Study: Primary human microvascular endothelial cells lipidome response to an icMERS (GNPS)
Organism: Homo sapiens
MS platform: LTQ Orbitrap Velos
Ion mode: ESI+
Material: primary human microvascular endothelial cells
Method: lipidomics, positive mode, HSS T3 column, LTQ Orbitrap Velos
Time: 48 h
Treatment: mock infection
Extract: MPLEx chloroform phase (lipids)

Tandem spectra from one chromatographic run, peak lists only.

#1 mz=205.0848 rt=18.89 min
68.9887 2
107.0846 4
121.1518 10
123.1328 5
135.1339 43
144.0285 2
149.0318 100
163.1819 24
177.1614 6
187.2322 12

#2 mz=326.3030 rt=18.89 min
267.2672 2
284.2938 12
298.3091 99
326.3035 100

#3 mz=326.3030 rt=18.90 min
183.1310 3
270.1999 3
284.2747 8
290.2751 2
291.2670 4
298.3040 100
308.2695 17
309.2521 18

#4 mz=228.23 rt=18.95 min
97.0757 3
109.1417 4
129.0414 3
170.1166 3
175.1788 27
192.1930 12
193.2328 72
200.2027 4
210.1776 36
211.1565 100

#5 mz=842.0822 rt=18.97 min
339.9877 39
440.1317 2
467.9736 100
485.9979 10
656.7212 2
657.6586 3
824.1158 10
825.0833 60

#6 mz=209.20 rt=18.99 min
121.1595 4
135.1620 3
137.1426 2
139.1512 11
149.0920 59
153.1735 4
167.0575 26
173.1819 6
181.2316 5
191.1000 100

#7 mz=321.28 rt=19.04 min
123.0728 11
151.1736 10
209.1761 13
219.2269 9
237.1943 12
251.2442 9
263.2539 16
265.1601 13
303.2742 100
304.2679 11

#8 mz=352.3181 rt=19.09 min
95.0849 28
109.1006 25
123.1163 21
128.0562 17
137.1321 10
142.1585 10
240.1812 11
307.2983 9
317.2826 22
335.2930 100

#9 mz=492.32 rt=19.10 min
97.0642 39
99.0433 36
101.0590 18
111.0784 19
115.0750 19
137.0947 20
281.2468 100
380.2725 20
433.2702 25
433.3741 17

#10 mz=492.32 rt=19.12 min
380.3932 5
419.3483 3
432.3007 3
436.2784 7
446.5040 3
447.4452 4
456.3692 3
457.4315 2
473.7650 2
475.3717 100

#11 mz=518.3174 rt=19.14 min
168.1786 3
335.0245 4
377.3802 2
379.3422 7
459.2178 100
460.0912 3
483.2954 3
500.4076 12
501.3668 9

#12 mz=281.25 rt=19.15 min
123.1450 9
151.1527 11
165.2029 9
197.2470 10
207.1732 18
235.2564 31
245.2636 17
246.2524 10
263.2355 100
264.2750 26

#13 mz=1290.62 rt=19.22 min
794.6146 44
858.7883 52
1006.1841 83
1089.5828 43
1132.7911 100
1147.7743 44
1149.0261 56
1204.1080 92
1222.1337 67
1285.7355 75

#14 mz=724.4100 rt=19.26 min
590.9632 22
637.5155 25
638.3215 49
661.5828 32
689.5594 34
690.6288 21
706.5775 98
707.4601 100
713.2003 19
715.9033 54

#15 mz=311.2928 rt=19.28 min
95.1136 24
109.1340 55
123.1202 36
137.1284 30
151.1680 100
165.1789 51
179.2056 24
191.1766 33
275.2474 91
293.2784 62

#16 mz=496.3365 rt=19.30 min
104.0952 8
184.0626 25
423.3570 3
441.2602 7
451.5007 3
478.3774 100
479.3871 12

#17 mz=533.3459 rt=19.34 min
255.3124 25
392.3400 40
421.3918 33
473.3409 29
474.4076 11
475.3768 15
477.3108 10
515.3739 100
516.4050 32
524.8411 24

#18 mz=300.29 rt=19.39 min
140.1630 6
264.1733 3
282.3533 40
283.2896 100
300.2928 13

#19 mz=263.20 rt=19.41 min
123.1163 5
135.0799 10
149.0955 7
151.0747 8
161.0956 5
165.0904 7
175.1111 16
179.1060 7
189.1267 4
263.1994 100

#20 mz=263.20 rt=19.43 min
123.1125 21
135.0774 26
149.1063 32
151.1208 15
161.1044 17
165.1049 14
175.1285 62
179.1663 18
189.1522 15
245.2026 100

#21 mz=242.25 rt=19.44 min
182.0538 11
186.1007 16
189.1800 27
200.1902 33
201.1335 9
206.0903 22
207.1281 71
215.1026 24
224.1377 99
225.1506 100

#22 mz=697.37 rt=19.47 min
323.3912 8
340.0836 3
610.5507 5
637.3381 12
638.4195 5
639.4034 100
669.5361 9
679.3433 10
680.3609 14
688.6992 5

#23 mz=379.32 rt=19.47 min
109.1006 24
123.1163 17
135.1164 8
137.1320 9
149.1319 10
151.1475 15
233.2254 13
343.2985 16
361.3088 47
379.3177 100

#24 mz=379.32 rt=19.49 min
151.1283 4
209.1505 6
233.1867 4
235.1862 7
237.2457 5
251.1565 9
291.2237 4
305.2327 4
343.2910 18
361.2711 100

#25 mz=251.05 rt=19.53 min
123.0925 15
137.1162 8
149.1423 12
167.2133 12
193.2013 11
195.2065 9
205.1899 10
209.2055 10
215.2000 7
233.2252 100

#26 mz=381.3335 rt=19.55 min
95.0848 39
109.1006 100
123.1163 68
137.0955 31
137.1320 28
149.0592 39
151.1474 50
163.1473 27
191.1787 28
363.3240 77

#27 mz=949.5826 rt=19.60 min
251.0457 5
307.1081 25
363.1703 100
419.2328 27
475.2953 3

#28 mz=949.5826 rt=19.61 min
251.0338 7
307.1184 12
363.1768 54
419.2015 52
475.2643 100
475.9628 3

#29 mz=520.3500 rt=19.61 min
307.1083 5
363.1702 99
419.2327 100
475.2950 36
520.3525 4

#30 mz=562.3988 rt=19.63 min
283.2764 22
450.4095 7
476.4134 13
495.8506 7
504.4194 7
532.3605 6
544.4869 32
545.4527 13
553.8961 100
554.5240 26

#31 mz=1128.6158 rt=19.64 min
419.2687 38
475.4187 41
519.3657 99
597.4137 43
653.4768 100
654.4646 92
1051.4443 57
1068.7290 38
1093.8846 91
1110.9523 33

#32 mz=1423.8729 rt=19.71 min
880.5920 53
949.8480 43
1118.3057 52
1128.1317 56
1138.6144 53
1139.8529 64
1300.7513 59
1358.6630 100
1374.3760 52
1395.1149 79

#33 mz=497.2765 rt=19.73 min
385.1520 2
386.1575 1
441.2144 33
442.2182 32
497.2776 100

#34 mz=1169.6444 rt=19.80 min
533.4932 19
544.5521 16
963.9893 21
983.8096 18
1028.6116 25
1111.1068 19
1113.9709 30
1124.8198 22
1151.7867 48
1152.7512 100

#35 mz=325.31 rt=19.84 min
95.0848 55
97.1004 40
109.1004 88
111.1160 53
123.1161 100
137.1315 48
149.1314 28
151.1474 32
165.1629 31
307.2630 28

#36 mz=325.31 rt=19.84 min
123.1138 20
137.1189 11
151.1487 14
165.1479 17
191.2272 8
193.1887 11
269.2067 10
289.2937 32
298.3488 100
307.3135 89

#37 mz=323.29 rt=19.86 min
109.1249 10
123.1241 17
151.1714 7
165.1685 8
239.1870 6
263.3148 6
265.2452 19
267.2604 7
287.2733 18
305.2817 100

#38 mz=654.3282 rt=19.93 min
174.0395 5
188.8379 5
282.3063 6
298.1904 5
440.2442 4
525.1761 23
581.2396 100
598.2466 6
625.0670 5
637.3023 38

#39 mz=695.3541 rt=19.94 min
283.2891 10
307.3242 7
308.3043 5
309.3754 5
635.4357 5
637.5446 8
639.3493 10
677.6504 29
678.5247 30
686.5572 100

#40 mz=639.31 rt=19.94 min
369.1810 17
393.0847 4
394.0882 8
395.0901 7
526.1818 14
527.1845 31
582.2434 21
583.2466 100
611.3238 13
639.3120 20

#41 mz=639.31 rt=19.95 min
369.2012 2
527.2298 3
582.5515 31
583.2884 100
583.9782 2
611.3577 24

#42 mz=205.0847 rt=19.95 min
95.1096 3
109.1163 5
121.1553 12
135.0273 26
145.1216 6
149.0699 100
161.1447 3
163.1151 12
177.1595 10

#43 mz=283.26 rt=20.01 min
109.1059 8
111.1152 8
123.1120 11
137.1025 10
165.1812 7
177.1865 7
181.1116 6
227.0661 11
247.2719 42
265.2697 100

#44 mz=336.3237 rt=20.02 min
163.0639 4
212.2548 4
221.1898 4
238.2299 4
240.2053 6
254.2025 4
266.2490 4
301.2853 35
318.3370 14
319.2846 100

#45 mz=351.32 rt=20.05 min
127.0374 10
151.0806 8
229.1788 6
239.1995 65
293.3127 8
295.1749 19
305.3286 6
315.2995 12
333.2822 100
334.2244 6

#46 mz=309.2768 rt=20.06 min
170.1572 22
184.2014 32
198.2126 45
212.2084 77
226.2100 75
240.2554 77
254.2924 100
268.2890 24
292.2552 75
293.2970 21

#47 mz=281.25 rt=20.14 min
151.1311 13
165.1730 9
179.2231 9
197.1835 12
207.1550 23
235.2337 37
245.2185 20
246.2172 10
263.1989 100
264.2044 27

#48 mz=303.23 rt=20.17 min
149.0811 29
177.1692 19
191.0794 37
201.1205 100
219.2233 22
229.2118 10
233.1968 13
247.1124 18
257.2347 19
285.2075 90

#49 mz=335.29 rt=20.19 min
109.0829 8
123.0700 12
149.1024 7
151.1750 9
209.1820 8
251.2251 8
279.2913 8
299.3488 16
301.2248 7
317.3014 100

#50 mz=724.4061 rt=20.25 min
92.0739 17
169.0822 16
184.0724 100
227.1992 33
283.2630 22
309.2779 40
581.2376 24
582.2469 40
594.8217 18
656.6830 23

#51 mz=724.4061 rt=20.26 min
638.3921 43
661.4808 23
664.2795 20
666.6154 44
689.6130 23
694.4783 19
706.5859 100
707.5444 68
715.3887 21
716.2053 31

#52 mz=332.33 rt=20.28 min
91.0535 13
240.2675 26
314.2464 1
332.3296 100

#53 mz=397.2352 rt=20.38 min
287.2107 2
309.2518 3
337.3126 6
341.2162 4
351.2800 4
355.2101 100
355.8762 2
361.3224 5
365.2583 2
379.2890 32

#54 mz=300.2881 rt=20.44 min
95.0848 11
97.1006 3
109.1005 8
123.1160 5
140.1428 6
239.2360 10
263.7325 3
282.2781 42
283.2620 86
300.2892 100

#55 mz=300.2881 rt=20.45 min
282.2657 63
283.2543 100

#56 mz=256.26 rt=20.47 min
158.1613 13
186.2273 11
195.2498 15
196.2169 49
200.2540 31
214.2284 18
220.2087 24
221.1507 18
238.2236 100
239.2305 34

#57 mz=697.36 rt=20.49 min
323.2830 9
339.9973 4
610.4388 5
637.3615 15
638.5590 9
639.3655 100
678.8278 3
679.5491 13
680.4663 15
688.6119 3

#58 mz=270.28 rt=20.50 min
127.1149 3
158.1830 100
214.1697 5
224.1951 3
228.1887 34
234.2880 23
238.2689 10
242.2215 6
252.2133 54
253.2217 13

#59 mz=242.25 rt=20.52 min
130.1059 5
155.1925 7
165.1963 5
185.2328 6
186.1356 6
189.1937 34
200.2355 24
207.2133 62
224.1786 40
225.1859 100

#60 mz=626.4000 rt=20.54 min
285.2182 3
309.1873 2
341.2045 35
553.3329 17
609.3011 100

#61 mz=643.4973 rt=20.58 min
309.2772 2
377.2524 6
445.3138 36
475.3115 6
489.3764 10
501.3769 4
531.3736 68
557.4380 14
570.4434 3
643.4988 100

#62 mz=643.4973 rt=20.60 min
378.3057 3
445.3487 10
475.2809 4
489.4376 3
501.3828 3
531.3828 100
532.1168 3
557.4544 11
613.4999 3
625.4728 3

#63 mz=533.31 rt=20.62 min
392.3210 27
421.3422 32
473.3830 9
475.4494 12
477.2526 8
497.3847 100
503.4997 7
515.4286 61
516.4672 21
524.5641 26

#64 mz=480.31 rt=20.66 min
209.1395 3
255.1585 8
339.3162 27
419.3629 3
462.3540 100
463.3219 29

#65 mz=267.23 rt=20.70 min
95.0848 23
109.1006 23
123.1163 28
137.1319 42
151.1475 20
165.1267 19
179.1423 17
183.1373 56
249.2204 62
267.2306 100

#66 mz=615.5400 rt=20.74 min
460.4584 7
475.4471 4
476.4479 42
477.4619 3
502.4921 14
503.4503 100
504.4246 9
597.5426 6
598.5916 22
606.8854 7

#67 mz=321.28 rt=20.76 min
109.1041 11
123.0414 10
195.1541 11
237.1500 11
251.2465 10
263.2936 15
265.1725 12
285.2281 15
303.2614 100
304.2396 12

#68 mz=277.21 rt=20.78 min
135.0779 31
149.1769 27
151.0976 32
165.1003 34
175.1012 65
179.2031 25
193.1558 25
203.1475 55
259.2597 100
277.2066 63

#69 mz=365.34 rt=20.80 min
123.1227 14
191.2440 5
205.1801 7
305.2669 5
307.3199 10
309.2724 11
319.3632 7
329.3568 11
347.3220 100
348.3756 6

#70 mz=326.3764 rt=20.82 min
266.2827 1
267.2670 2
284.2938 1
298.3091 19
326.3766 100

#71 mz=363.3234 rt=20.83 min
95.0848 5
109.1006 11
121.1006 5
123.1163 11
137.0955 14
139.1111 8
151.1474 6
191.1786 5
345.3136 10
363.3236 100

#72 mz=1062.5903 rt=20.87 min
283.2675 31
284.2511 11
659.3684 4
660.5365 3
764.5300 5
874.6249 3
1003.7551 7
1028.6750 3
1045.8407 17
1046.7019 100

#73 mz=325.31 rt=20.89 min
95.0848 58
97.1005 43
109.1005 79
111.1162 43
123.1162 100
137.1320 48
149.1319 29
151.1475 36
163.1472 29
282.3144 28

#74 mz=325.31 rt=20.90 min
95.1182 9
109.1197 15
123.1166 30
137.1464 13
151.1746 17
165.1770 21
191.2341 10
193.1848 10
289.2964 41
307.3381 100

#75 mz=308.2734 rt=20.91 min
74.0837 10
109.0732 15
123.0618 12
137.0992 9
151.0959 14
193.1771 8
244.0759 9
251.2294 24
273.2441 20
291.2519 100

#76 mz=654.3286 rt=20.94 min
214.0407 4
356.9708 5
393.0843 9
429.0976 5
439.4317 5
496.2050 5
525.1746 28
575.8725 5
581.2405 100
637.3036 36

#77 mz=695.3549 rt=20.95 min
227.2633 5
307.3587 5
308.2868 6
635.5114 6
637.2852 21
639.3598 7
677.7345 26
678.5453 38
686.4220 100
687.0272 41

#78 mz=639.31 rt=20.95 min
369.1809 17
393.0848 4
394.0881 8
395.0901 6
526.1818 14
527.1844 31
582.2434 21
583.2466 100
611.3236 15
639.3114 20

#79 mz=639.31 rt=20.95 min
369.1458 2
527.1801 3
582.4357 27
583.2441 100
611.3091 26

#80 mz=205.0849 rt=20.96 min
109.1059 7
135.1092 34
149.0539 100
149.8392 3
163.1447 7
177.1956 5
187.1578 14

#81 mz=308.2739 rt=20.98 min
74.0821 99
138.1069 11
156.1526 26
243.8322 100
252.1332 33
263.8535 35
271.9364 26
280.3063 17
290.2521 57
300.0272 12

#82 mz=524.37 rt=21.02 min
141.0695 3
227.0463 3
239.0460 25
283.1082 3
295.1083 3
337.0226 5
393.0850 4
413.0534 7
469.1159 100
470.1192 12

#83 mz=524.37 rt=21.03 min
184.0670 7
239.0427 3
413.0334 2
469.1505 100
469.7744 3
506.3788 14
507.3694 3

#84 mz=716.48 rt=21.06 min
283.3179 6
309.2926 10
503.3383 10
604.5688 5
655.5809 4
659.4126 12
686.4297 7
698.9643 17
699.6581 100
708.1871 48

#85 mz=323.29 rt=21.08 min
109.1170 11
123.0982 18
165.1396 8
179.2190 6
265.2358 26
267.2341 7
281.3030 6
287.3239 22
305.2878 100
323.2915 20

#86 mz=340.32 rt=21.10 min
242.1605 4
267.2874 19
283.1470 11
284.2170 35
294.3393 12
298.3545 97
304.3217 7
312.3199 100
322.3114 63
323.3368 16

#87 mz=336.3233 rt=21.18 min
112.0615 7
184.1931 3
212.1718 4
224.1411 31
226.2307 4
238.2106 3
240.2451 5
252.2884 3
301.2674 35
319.3358 100

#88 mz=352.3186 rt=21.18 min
95.0849 100
109.1006 81
121.1006 23
123.1163 43
127.0721 47
128.1429 28
142.1584 78
239.1969 45
317.2825 30
335.2930 91

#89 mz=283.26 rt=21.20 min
137.1722 6
157.1268 5
163.1626 7
185.1710 6
199.1783 8
213.1868 8
227.1315 14
247.2207 30
265.2241 100
266.2528 6

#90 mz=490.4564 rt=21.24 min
140.1520 4
239.2137 4
266.1863 4
351.3775 100
377.3472 10
378.3564 54
434.2906 11
472.3907 8
473.3534 12
481.7648 5

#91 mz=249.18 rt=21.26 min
109.1040 22
135.0628 39
149.1760 14
151.1605 12
165.1960 13
175.0899 45
179.1486 16
191.1245 8
193.1629 31
231.1543 100

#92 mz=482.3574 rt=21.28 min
104.0824 44
283.2427 4
341.2987 21
419.3687 3
421.2302 6
422.3476 3
447.3922 4
463.5686 5
464.3889 62
465.3759 100

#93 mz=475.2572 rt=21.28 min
289.0612 11
307.0716 18
321.2751 6
345.1235 47
363.1343 72
363.2727 18
401.1858 61
419.1965 100
460.3744 4

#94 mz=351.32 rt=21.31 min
109.1349 11
127.0406 11
149.1131 8
151.1699 11
239.1863 69
293.3459 6
295.2970 11
315.3799 16
333.3471 100
334.3119 10

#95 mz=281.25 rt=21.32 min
151.1302 13
165.1809 13
179.2042 11
197.1792 12
207.1591 20
235.2344 43
245.2589 15
246.2426 11
263.2583 100
264.2346 29

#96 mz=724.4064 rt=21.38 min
637.4703 23
638.3851 54
661.3671 41
664.6862 19
666.4890 37
689.5386 37
690.4306 25
706.6076 85
707.5632 100
715.7205 41

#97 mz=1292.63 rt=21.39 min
659.5123 32
944.2694 17
968.9932 18
974.4604 100
975.1342 60
1166.9456 25
1245.0052 22
1258.1794 26
1274.1790 29
1275.0906 59

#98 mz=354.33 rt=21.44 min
109.0929 4
111.1262 5
151.1608 4
193.1887 4
194.1956 3
241.2112 3
301.3247 5
318.3227 5
319.3215 31
337.3209 100

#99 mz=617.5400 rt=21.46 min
461.4576 4
462.4636 7
476.4344 12
477.4254 23
478.4511 18
502.5792 7
503.4684 38
504.4661 100
505.4383 66
581.4134 17

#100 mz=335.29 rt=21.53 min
109.1021 12
123.0987 11
137.1726 7
165.1202 8
193.2207 8
195.2193 11
237.2414 9
279.2384 13
299.2628 16
317.3242 100

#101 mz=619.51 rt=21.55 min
309.2994 20
395.2955 33
465.4287 7
506.6125 9
507.4634 100
508.4396 13
581.4520 11
589.2402 5
601.6779 11
611.1049 40

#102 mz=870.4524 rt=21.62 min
107.0485 12
133.0642 11
135.0798 100
173.0953 19
191.1058 7
285.1472 25
309.2772 4
325.1783 36
457.2357 5
569.2875 4

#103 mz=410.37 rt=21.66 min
281.2241 8
336.3479 12
352.3166 55
354.3009 8
365.3309 9
369.2438 11
374.2884 12
391.2846 20
392.3297 100
393.2862 26

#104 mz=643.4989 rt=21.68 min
140.1065 8
377.2519 8
378.2596 9
445.3140 65
475.3118 16
489.3765 13
501.3766 9
531.3738 70
557.4384 36
643.4990 100

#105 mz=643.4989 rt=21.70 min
378.2779 7
445.3647 10
475.3788 6
490.4373 10
501.4332 4
531.4353 100
557.5015 30
587.5098 7
613.5509 11
625.5308 4

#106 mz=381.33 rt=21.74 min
109.0742 2
149.0403 4
151.1465 5
193.1997 2
203.0860 3
259.1544 12
325.2519 4
335.2874 8
345.3168 11
363.2834 100

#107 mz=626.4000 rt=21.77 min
308.1286 10
309.0926 4
339.4028 2
341.2057 33
553.2672 16
581.2327 15
582.3456 4
609.3199 100
614.5696 21
615.5886 9

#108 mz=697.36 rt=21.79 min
305.3430 12
323.2500 47
339.9069 14
610.3845 35
637.4102 79
638.4730 25
639.3688 86
678.7770 14
679.6641 54
680.5372 100

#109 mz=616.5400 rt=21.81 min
140.1282 4
461.4475 8
462.4552 4
475.4036 6
476.3976 25
477.4106 11
502.4904 28
503.4279 100
504.3847 43
600.5322 3

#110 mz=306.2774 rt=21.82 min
109.1006 15
127.1113 26
141.1269 15
152.1428 17
155.1425 13
166.1584 15
180.1740 15
278.2833 10
288.2673 15
306.2778 100

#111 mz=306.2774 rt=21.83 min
109.1343 6
127.1327 24
141.1099 21
166.1642 27
180.2274 26
194.1856 8
206.2540 6
208.1488 11
288.2980 100
289.2767 5

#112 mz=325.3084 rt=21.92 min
109.1054 11
123.1233 15
137.1310 9
151.1522 15
165.1894 20
179.1857 7
191.1927 9
193.2047 9
289.2700 37
307.2716 100

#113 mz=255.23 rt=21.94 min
143.1819 3
157.1152 4
171.1680 7
185.1893 7
195.1404 18
199.2296 7
213.2593 3
219.2164 22
237.2277 100

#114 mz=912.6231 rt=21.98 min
309.2670 40
538.0930 8
587.3726 2
851.5994 2
852.5972 4
895.0389 15
895.6619 100

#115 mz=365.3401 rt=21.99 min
95.0849 51
97.1005 19
109.1006 74
111.1161 20
121.1007 20
123.1163 100
137.1320 29
149.1319 20
151.1476 23
320.2939 15

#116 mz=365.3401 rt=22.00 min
137.1464 4
165.1897 5
205.2608 4
221.2159 5
253.2628 4
309.2642 16
319.3366 5
329.3880 17
347.3145 100
348.3583 8

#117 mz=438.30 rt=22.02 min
266.3304 3
284.3450 30
395.2303 3
420.3320 100
421.3286 15

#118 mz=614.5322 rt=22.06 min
140.1207 4
363.2576 3
460.3993 10
475.4045 28
476.3055 2
501.4077 8
502.4138 100
503.3958 5
599.4760 3
614.5385 44
